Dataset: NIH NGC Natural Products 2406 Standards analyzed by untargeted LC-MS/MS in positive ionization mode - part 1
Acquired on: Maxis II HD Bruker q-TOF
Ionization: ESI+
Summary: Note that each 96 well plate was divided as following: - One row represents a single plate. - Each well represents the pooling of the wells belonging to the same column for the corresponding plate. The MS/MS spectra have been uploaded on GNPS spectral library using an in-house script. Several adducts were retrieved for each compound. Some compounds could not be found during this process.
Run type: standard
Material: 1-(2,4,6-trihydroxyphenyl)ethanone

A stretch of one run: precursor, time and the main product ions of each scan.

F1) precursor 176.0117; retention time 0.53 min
peaks <- data.frame(mzs = c(77.987, 86.006, 87.998, 95.011, 96.001, 104.017, 116.007, 118.003, 125.013, 146.012),
  intensities = c(72, 198, 39, 999, 144, 404, 215, 58, 51, 43))

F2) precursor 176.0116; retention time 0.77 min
peaks <- data.frame(mzs = c(77.002, 86.005, 95.011, 95.999, 104.017, 107.003, 107.997, 116.009, 125.012, 146.008),
  intensities = c(109, 415, 999, 110, 500, 152, 73, 393, 127, 140))

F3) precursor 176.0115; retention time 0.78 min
peaks <- data.frame(mzs = c(77.001, 86.006, 86.996, 95.011, 96.012, 96.993, 104.018, 106.994, 116.006, 116.995),
  intensities = c(43, 599, 184, 999, 59, 42, 604, 46, 138, 52))

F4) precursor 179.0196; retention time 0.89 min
peaks <- data.frame(mzs = c(100.975, 101.004, 101.054, 124.964, 132.001, 140.011, 142.975, 160.986),
  intensities = c(131, 999, 126, 106, 126, 560, 228, 74))

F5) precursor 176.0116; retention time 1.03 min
peaks <- data.frame(mzs = c(86.006, 86.996, 95.010, 96.001, 97.999, 104.016, 109.986, 116.008, 117.009, 146.010),
  intensities = c(291, 104, 999, 55, 48, 400, 99, 350, 60, 59))

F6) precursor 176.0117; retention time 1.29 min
peaks <- data.frame(mzs = c(77.001, 77.990, 86.004, 86.994, 89.983, 95.010, 104.014, 105.013, 116.008, 125.012),
  intensities = c(151, 112, 268, 163, 97, 999, 488, 160, 395, 310))

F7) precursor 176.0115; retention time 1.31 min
peaks <- data.frame(mzs = c(76.995, 86.004, 86.994, 95.010, 95.999, 98.985, 104.014, 108.996, 116.007, 146.006),
  intensities = c(73, 233, 99, 999, 140, 51, 323, 101, 186, 149))

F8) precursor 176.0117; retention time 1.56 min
peaks <- data.frame(mzs = c(77.001, 86.005, 86.994, 95.011, 96.005, 104.014, 108.012, 116.008, 125.010, 146.011),
  intensities = c(78, 355, 230, 999, 155, 274, 39, 140, 102, 139))

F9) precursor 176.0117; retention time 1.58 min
peaks <- data.frame(mzs = c(85.984, 86.004, 86.998, 88.002, 95.010, 97.004, 104.015, 109.029, 116.005, 118.993),
  intensities = c(46, 235, 52, 75, 999, 47, 311, 48, 209, 50))

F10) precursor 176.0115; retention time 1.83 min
peaks <- data.frame(mzs = c(77.000, 86.005, 86.994, 95.009, 95.999, 104.016, 109.989, 116.007, 125.009, 146.007),
  intensities = c(84, 245, 104, 999, 153, 525, 54, 361, 141, 72))

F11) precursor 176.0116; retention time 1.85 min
peaks <- data.frame(mzs = c(86.005, 87.004, 95.010, 96.001, 97.000, 104.014, 107.002, 116.007, 125.012, 146.008),
  intensities = c(272, 76, 999, 193, 73, 247, 78, 208, 75, 105))

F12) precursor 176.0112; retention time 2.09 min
peaks <- data.frame(mzs = c(86.005, 87.997, 95.009, 95.999, 97.004, 104.014, 108.014, 116.006, 125.010, 146.007),
  intensities = c(649, 139, 999, 173, 83, 876, 61, 290, 236, 135))

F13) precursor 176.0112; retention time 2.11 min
peaks <- data.frame(mzs = c(86.005, 86.994, 88.000, 95.008, 96.003, 104.015, 105.012, 116.006, 125.013, 146.005),
  intensities = c(221, 206, 79, 999, 268, 570, 74, 302, 157, 92))

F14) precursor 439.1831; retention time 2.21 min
peaks <- data.frame(mzs = c(79.023, 80.026, 146.070, 161.135, 174.069, 188.089, 189.090, 207.102, 219.101, 361.038),
  intensities = c(989, 73, 112, 73, 225, 96, 213, 77, 999, 75))

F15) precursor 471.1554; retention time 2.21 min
peaks <- data.frame(mzs = c(89.037, 117.033, 123.044, 135.044, 136.048, 145.030, 149.063, 163.040, 164.045),
  intensities = c(47, 68, 44, 216, 37, 118, 31, 999, 77))

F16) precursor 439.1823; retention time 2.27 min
peaks <- data.frame(mzs = c(79.023, 141.070, 174.069, 175.076, 188.085, 189.092, 192.062, 201.092, 219.102, 220.108),
  intensities = c(999, 77, 98, 67, 94, 194, 124, 92, 871, 115))

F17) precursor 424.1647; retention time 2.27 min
peaks <- data.frame(mzs = c(174.055, 186.055, 198.091, 202.047, 202.089, 216.108, 226.089, 244.098, 245.101, 262.108),
  intensities = c(242, 46, 56, 58, 95, 86, 173, 999, 147, 68))

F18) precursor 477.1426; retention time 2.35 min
peaks <- data.frame(mzs = c(135.049, 145.027, 145.054, 147.044, 149.058, 151.039, 163.040, 177.054, 178.054, 287.057),
  intensities = c(136, 202, 154, 110, 105, 999, 318, 389, 92, 420))

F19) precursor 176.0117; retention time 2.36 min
peaks <- data.frame(mzs = c(77.000, 86.004, 95.010, 99.988, 104.014, 105.021, 107.991, 116.006),
  intensities = c(98, 286, 999, 36, 473, 36, 32, 249))

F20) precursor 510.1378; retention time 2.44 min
peaks <- data.frame(mzs = c(85.030, 113.025, 131.035, 176.064, 274.050, 285.038, 302.041, 317.066, 318.070),
  intensities = c(93, 94, 54, 104, 31, 33, 105, 999, 177))

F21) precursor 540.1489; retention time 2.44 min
peaks <- data.frame(mzs = c(85.030, 113.025, 176.065, 301.035, 315.052, 332.053, 333.054, 347.038, 347.077, 348.081),
  intensities = c(86, 100, 56, 68, 36, 460, 66, 47, 999, 145))

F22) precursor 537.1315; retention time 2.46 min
peaks <- data.frame(mzs = c(84.983, 113.025, 123.011, 156.061, 317.057, 318.072, 332.054, 333.061, 347.079, 399.986),
  intensities = c(105, 235, 100, 105, 260, 145, 469, 139, 999, 129))

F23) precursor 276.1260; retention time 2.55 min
peaks <- data.frame(mzs = c(120.044, 155.066, 174.054, 180.081, 184.075, 202.055, 202.086, 216.100, 226.087, 244.096),
  intensities = c(107, 111, 638, 104, 84, 78, 141, 160, 276, 999))

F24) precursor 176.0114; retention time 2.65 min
peaks <- data.frame(mzs = c(86.004, 86.992, 95.010, 95.997, 97.003, 104.016, 116.008, 117.999, 125.012, 146.007),
  intensities = c(322, 83, 999, 106, 39, 664, 209, 40, 147, 115))

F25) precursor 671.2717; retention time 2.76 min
peaks <- data.frame(mzs = c(219.064, 220.068, 251.089, 252.093, 279.156, 363.141, 364.143, 567.182, 581.193, 671.266),
  intensities = c(425, 125, 39, 19, 25, 206, 32, 39, 19, 999))

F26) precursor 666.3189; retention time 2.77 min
peaks <- data.frame(mzs = c(191.069, 219.064, 220.068, 251.090, 277.108, 309.132),
  intensities = c(36, 999, 102, 105, 38, 45))

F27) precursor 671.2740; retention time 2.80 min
peaks <- data.frame(mzs = c(147.046, 219.065, 220.073, 259.057, 331.116, 363.143, 364.143, 581.193, 639.248, 671.266),
  intensities = c(24, 282, 59, 40, 41, 248, 53, 22, 25, 999))

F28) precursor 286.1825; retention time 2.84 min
peaks <- data.frame(mzs = c(159.067, 183.069, 184.074, 196.075, 210.093, 211.098, 212.107, 224.109, 268.168, 269.172),
  intensities = c(285, 174, 95, 95, 392, 64, 55, 89, 999, 102))

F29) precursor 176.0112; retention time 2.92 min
peaks <- data.frame(mzs = c(77.001, 86.004, 86.995, 95.009, 96.013, 104.015, 116.006, 116.998, 118.946, 125.009),
  intensities = c(72, 121, 121, 999, 128, 383, 274, 115, 56, 183))

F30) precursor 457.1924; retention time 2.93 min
peaks <- data.frame(mzs = c(160.052, 191.033, 192.038, 205.049, 206.056, 219.065, 379.174, 380.177),
  intensities = c(98, 222, 31, 82, 118, 80, 999, 151))

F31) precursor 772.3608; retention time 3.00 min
peaks <- data.frame(mzs = c(205.051, 206.059, 219.066, 231.106, 259.098, 377.161, 378.166, 379.176, 380.181),
  intensities = c(82, 53, 404, 37, 175, 438, 95, 999, 90))

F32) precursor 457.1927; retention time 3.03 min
peaks <- data.frame(mzs = c(160.054, 191.035, 203.037, 205.050, 206.059, 219.066, 259.096, 272.204, 379.177, 380.178),
  intensities = c(71, 170, 36, 101, 127, 164, 151, 81, 999, 164))

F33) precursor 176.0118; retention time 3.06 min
peaks <- data.frame(mzs = c(77.000, 86.005, 86.999, 95.010, 95.997, 104.015, 107.989, 116.006, 117.000, 125.011),
  intensities = c(170, 763, 85, 999, 87, 467, 89, 309, 117, 84))

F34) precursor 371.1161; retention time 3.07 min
peaks <- data.frame(mzs = c(121.028, 129.070, 135.046, 149.024, 173.058, 201.061, 219.077, 260.084, 293.090, 305.079),
  intensities = c(101, 78, 234, 999, 53, 48, 57, 48, 56, 67))

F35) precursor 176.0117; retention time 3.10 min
peaks <- data.frame(mzs = c(77.000, 86.004, 86.994, 95.009, 96.006, 104.016, 107.000, 116.007, 125.010, 146.008),
  intensities = c(89, 254, 103, 999, 66, 366, 39, 149, 48, 90))

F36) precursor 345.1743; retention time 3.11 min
peaks <- data.frame(mzs = c(142.079, 145.065, 165.073, 199.113, 213.093, 227.107, 255.102, 256.108, 327.161, 328.161),
  intensities = c(101, 117, 129, 130, 125, 339, 132, 342, 999, 123))

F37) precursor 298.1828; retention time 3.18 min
peaks <- data.frame(mzs = c(173.083, 183.068, 184.076, 185.081, 186.092, 198.092, 210.091, 228.103, 270.185, 298.182),
  intensities = c(29, 39, 704, 129, 149, 111, 46, 73, 83, 999))

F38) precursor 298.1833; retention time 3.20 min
peaks <- data.frame(mzs = c(146.058, 183.070, 184.077, 185.062, 185.077, 186.090, 198.094, 228.106, 270.186, 298.181),
  intensities = c(30, 61, 999, 61, 65, 191, 83, 89, 57, 915))

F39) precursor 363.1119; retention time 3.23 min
peaks <- data.frame(mzs = c(121.066, 135.045, 136.049, 153.057, 169.053, 177.055, 178.060, 195.066, 196.070, 227.072),
  intensities = c(47, 265, 60, 74, 60, 649, 104, 999, 230, 48))

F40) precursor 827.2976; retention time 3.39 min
peaks <- data.frame(mzs = c(83.052, 227.071, 245.081, 327.124, 329.140, 349.106, 351.122, 483.164, 484.167, 485.179),
  intensities = c(142, 258, 250, 121, 69, 106, 91, 999, 160, 366))

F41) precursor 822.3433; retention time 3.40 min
peaks <- data.frame(mzs = c(83.050, 175.041, 227.072, 228.075, 245.082, 287.093, 327.124, 328.124, 329.139, 361.130),
  intensities = c(264, 61, 523, 82, 760, 67, 999, 151, 454, 237))

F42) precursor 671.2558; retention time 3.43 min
peaks <- data.frame(mzs = c(83.051, 171.076, 203.066, 227.072, 228.074, 245.082, 327.122, 328.133, 328.232, 345.131),
  intensities = c(278, 86, 69, 454, 197, 77, 999, 192, 489, 65))

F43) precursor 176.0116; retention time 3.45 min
peaks <- data.frame(mzs = c(77.000, 86.004, 86.991, 95.011, 96.001, 104.015, 105.011, 107.003, 116.006, 125.015),
  intensities = c(51, 259, 52, 999, 158, 440, 42, 86, 452, 101))

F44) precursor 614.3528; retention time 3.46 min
peaks <- data.frame(mzs = c(199.105, 212.105, 257.117, 268.171, 269.173, 270.191, 272.201, 286.181, 596.339, 614.348),
  intensities = c(83, 61, 342, 999, 199, 82, 336, 427, 92, 515))

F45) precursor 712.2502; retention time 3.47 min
peaks <- data.frame(mzs = c(175.076, 203.071, 267.060, 268.064, 285.076, 305.109, 345.128, 366.674, 367.117, 368.120),
  intensities = c(49, 110, 136, 37, 109, 44, 48, 33, 999, 292))

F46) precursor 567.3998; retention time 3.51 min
peaks <- data.frame(mzs = c(173.084, 174.088, 284.202, 285.205),
  intensities = c(323, 36, 999, 174))

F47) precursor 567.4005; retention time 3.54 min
peaks <- data.frame(mzs = c(70.043, 131.051, 162.126, 173.085, 205.197, 272.201, 284.202, 285.180, 285.214, 331.165),
  intensities = c(37, 31, 33, 270, 31, 56, 999, 45, 104, 41))

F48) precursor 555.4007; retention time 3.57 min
peaks <- data.frame(mzs = c(173.084, 174.091, 272.201, 273.204, 284.202, 285.204),
  intensities = c(300, 35, 455, 56, 999, 151))

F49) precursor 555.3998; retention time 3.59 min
peaks <- data.frame(mzs = c(105.075, 121.106, 173.083, 174.084, 272.202, 273.206, 282.186, 284.202, 285.203, 339.101),
  intensities = c(56, 35, 290, 116, 547, 85, 135, 999, 134, 39))

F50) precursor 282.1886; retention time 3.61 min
peaks <- data.frame(mzs = c(159.066, 160.076, 172.078, 173.084, 184.073, 196.076, 210.093, 224.107, 225.106, 282.186),
  intensities = c(114, 59, 71, 80, 221, 103, 176, 352, 69, 999))

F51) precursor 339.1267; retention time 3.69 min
peaks <- data.frame(mzs = c(81.071, 121.032, 149.029, 176.046, 177.019, 177.054, 191.069, 219.065, 220.069, 339.125),
  intensities = c(64, 68, 72, 78, 186, 78, 68, 999, 112, 248))

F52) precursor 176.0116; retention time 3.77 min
peaks <- data.frame(mzs = c(76.999, 86.005, 86.995, 95.011, 96.004, 103.996, 104.016, 116.008, 125.011, 146.008),
  intensities = c(82, 174, 49, 999, 187, 57, 418, 317, 175, 173))

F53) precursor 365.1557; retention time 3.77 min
peaks <- data.frame(mzs = c(145.066, 185.078, 187.079, 188.080, 198.074, 202.063, 205.054, 309.088, 310.098, 323.102),
  intensities = c(159, 82, 106, 99, 135, 110, 120, 999, 136, 162))

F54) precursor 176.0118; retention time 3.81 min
peaks <- data.frame(mzs = c(86.003, 86.081, 86.990, 89.067, 95.010, 104.013, 107.980, 116.006, 125.013, 146.002),
  intensities = c(132, 62, 63, 98, 999, 193, 55, 189, 119, 59))

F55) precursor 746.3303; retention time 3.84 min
peaks <- data.frame(mzs = c(287.127, 309.088, 310.091, 311.085, 323.103, 324.108, 325.100, 365.150, 366.152, 367.148),
  intensities = c(45, 329, 54, 46, 247, 41, 38, 999, 141, 123))

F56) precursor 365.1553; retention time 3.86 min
peaks <- data.frame(mzs = c(145.066, 187.073, 202.063, 241.085, 273.112, 287.125, 309.089, 310.092, 323.102, 365.150),
  intensities = c(219, 215, 253, 185, 326, 552, 874, 127, 912, 999))

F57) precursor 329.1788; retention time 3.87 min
peaks <- data.frame(mzs = c(144.057, 145.064, 172.055, 173.061, 202.063, 213.090, 257.114, 273.110, 287.127, 311.162),
  intensities = c(287, 150, 127, 105, 246, 97, 113, 999, 261, 192))

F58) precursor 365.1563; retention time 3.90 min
peaks <- data.frame(mzs = c(144.054, 145.063, 173.059, 187.077, 216.078, 223.077, 273.110, 287.123, 309.086, 323.102),
  intensities = c(209, 192, 270, 343, 237, 283, 456, 371, 999, 873))

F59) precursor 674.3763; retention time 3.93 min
peaks <- data.frame(mzs = c(202.062, 273.111, 274.114, 287.127, 288.130, 329.173, 330.177),
  intensities = c(31, 382, 55, 303, 51, 999, 166))

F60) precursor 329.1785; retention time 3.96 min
peaks <- data.frame(mzs = c(144.057, 145.064, 159.081, 172.051, 173.059, 187.075, 202.062, 273.111, 287.127, 329.174),
  intensities = c(518, 540, 178, 292, 240, 384, 169, 999, 803, 574))

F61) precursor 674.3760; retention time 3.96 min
peaks <- data.frame(mzs = c(273.111, 274.115, 287.127, 288.131, 329.173, 330.176),
  intensities = c(494, 77, 361, 48, 999, 193))

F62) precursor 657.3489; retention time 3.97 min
peaks <- data.frame(mzs = c(202.064, 216.086, 273.113, 274.113, 287.127, 288.132, 314.106, 329.176, 330.176, 461.000),
  intensities = c(237, 65, 609, 88, 560, 203, 68, 999, 248, 155))

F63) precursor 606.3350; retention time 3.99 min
peaks <- data.frame(mzs = c(105.033, 149.097, 173.098, 211.113, 241.162, 279.176, 297.183, 315.197, 329.210, 357.212),
  intensities = c(999, 505, 382, 508, 438, 777, 895, 726, 601, 492))

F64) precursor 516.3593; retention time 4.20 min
peaks <- data.frame(mzs = c(85.101, 93.075, 103.040, 121.065, 135.082, 179.108, 209.111, 241.144, 247.207, 373.186),
  intensities = c(587, 533, 604, 856, 687, 445, 360, 428, 466, 999))

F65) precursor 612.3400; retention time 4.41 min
peaks <- data.frame(mzs = c(229.050, 231.103, 243.063, 257.117, 258.121, 285.110, 299.163, 300.169, 327.159, 328.167),
  intensities = c(77, 63, 67, 840, 84, 107, 836, 128, 999, 170))

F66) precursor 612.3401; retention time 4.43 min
peaks <- data.frame(mzs = c(231.101, 243.070, 257.117, 258.119, 271.133, 285.107, 299.165, 300.166, 327.159, 328.167),
  intensities = c(88, 90, 858, 113, 78, 103, 985, 139, 999, 118))

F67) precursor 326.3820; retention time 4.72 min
peaks <- data.frame(mzs = c(71.081, 79.013, 85.096, 86.096, 133.969, 170.961, 212.880, 220.882, 263.887, 324.060),
  intensities = c(999, 625, 790, 690, 511, 821, 635, 642, 542, 670))

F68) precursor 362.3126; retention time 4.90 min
peaks <- data.frame(mzs = c(79.027, 157.070, 170.962, 175.040, 176.049, 203.069, 204.068, 245.081, 284.298, 298.882),
  intensities = c(155, 131, 140, 863, 100, 999, 160, 228, 911, 157))

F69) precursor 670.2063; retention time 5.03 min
peaks <- data.frame(mzs = c(116.054, 128.144, 172.116, 205.007, 281.046, 464.108, 465.114, 466.113, 467.115, 468.110),
  intensities = c(145, 68, 70, 87, 51, 86, 175, 999, 148, 173))

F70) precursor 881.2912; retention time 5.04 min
peaks <- data.frame(mzs = c(116.054, 128.145, 172.116, 173.119, 286.035, 471.104, 472.111, 473.104, 474.109, 475.097),
  intensities = c(331, 59, 631, 100, 68, 585, 432, 999, 95, 70))

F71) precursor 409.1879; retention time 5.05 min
peaks <- data.frame(mzs = c(89.043, 116.055, 117.118, 128.146, 148.022, 150.022, 172.116, 173.116, 204.088, 205.092),
  intensities = c(58, 561, 64, 106, 39, 55, 999, 109, 634, 58))

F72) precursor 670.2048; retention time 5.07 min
peaks <- data.frame(mzs = c(116.054, 128.142, 172.115, 205.008, 207.003, 464.109, 465.117, 466.113, 467.112, 468.112),
  intensities = c(121, 51, 85, 107, 50, 174, 159, 999, 121, 88))

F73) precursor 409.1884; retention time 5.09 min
peaks <- data.frame(mzs = c(115.039, 115.107, 116.054, 128.150, 172.117, 173.122, 189.835, 204.088, 205.090, 270.333),
  intensities = c(63, 52, 473, 76, 999, 74, 55, 272, 76, 78))

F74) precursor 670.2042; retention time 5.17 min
peaks <- data.frame(mzs = c(116.052, 128.144, 172.118, 205.005, 219.022, 464.106, 465.111, 466.112, 467.113, 468.108),
  intensities = c(150, 60, 118, 91, 35, 91, 70, 999, 152, 152))

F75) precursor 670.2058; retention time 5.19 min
peaks <- data.frame(mzs = c(116.054, 128.144, 172.116, 205.011, 219.024, 464.118, 465.115, 466.110, 467.113, 468.105),
  intensities = c(130, 44, 89, 49, 60, 119, 119, 999, 135, 184))

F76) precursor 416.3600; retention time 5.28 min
peaks <- data.frame(mzs = c(79.022, 83.086, 107.087, 121.103, 135.120, 303.304, 321.319, 322.323, 338.344, 339.340),
  intensities = c(999, 57, 114, 70, 63, 110, 137, 64, 796, 134))

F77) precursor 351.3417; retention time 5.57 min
peaks <- data.frame(mzs = c(99.055, 100.057, 135.047, 160.987, 260.017, 276.028, 282.313, 296.334, 336.270, 351.338),
  intensities = c(103, 57, 61, 62, 40, 91, 48, 73, 28, 999))

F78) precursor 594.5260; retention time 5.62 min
peaks <- data.frame(mzs = c(308.332, 309.334, 365.390, 393.387, 394.388, 421.382, 594.523),
  intensities = c(999, 194, 31, 246, 36, 91, 194))

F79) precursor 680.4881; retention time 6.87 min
peaks <- data.frame(mzs = c(327.076, 383.136, 439.199, 495.260, 496.268, 551.323, 607.385, 608.392, 663.448, 664.449),
  intensities = c(126, 265, 392, 859, 187, 552, 656, 234, 999, 408))

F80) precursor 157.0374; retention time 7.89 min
peaks <- data.frame(mzs = c(79.022, 80.025, 86.005, 86.993, 95.009, 96.000, 104.014),
  intensities = c(999, 46, 66, 30, 340, 53, 162))

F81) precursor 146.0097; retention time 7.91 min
peaks <- data.frame(mzs = c(72.940, 87.906, 88.971, 90.947, 106.924, 108.956, 115.978, 116.910, 132.923, 134.919),
  intensities = c(181, 140, 181, 370, 168, 383, 108, 306, 157, 999))

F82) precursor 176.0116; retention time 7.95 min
peaks <- data.frame(mzs = c(77.988, 86.005, 86.994, 95.010, 96.010, 104.014, 107.002, 116.006, 125.011, 146.008),
  intensities = c(67, 342, 74, 999, 69, 404, 80, 339, 191, 130))

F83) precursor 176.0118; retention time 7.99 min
peaks <- data.frame(mzs = c(76.998, 77.988, 86.005, 86.994, 95.010, 96.001, 104.015, 116.006, 125.011, 146.007),
  intensities = c(48, 49, 273, 117, 999, 108, 426, 308, 133, 65))
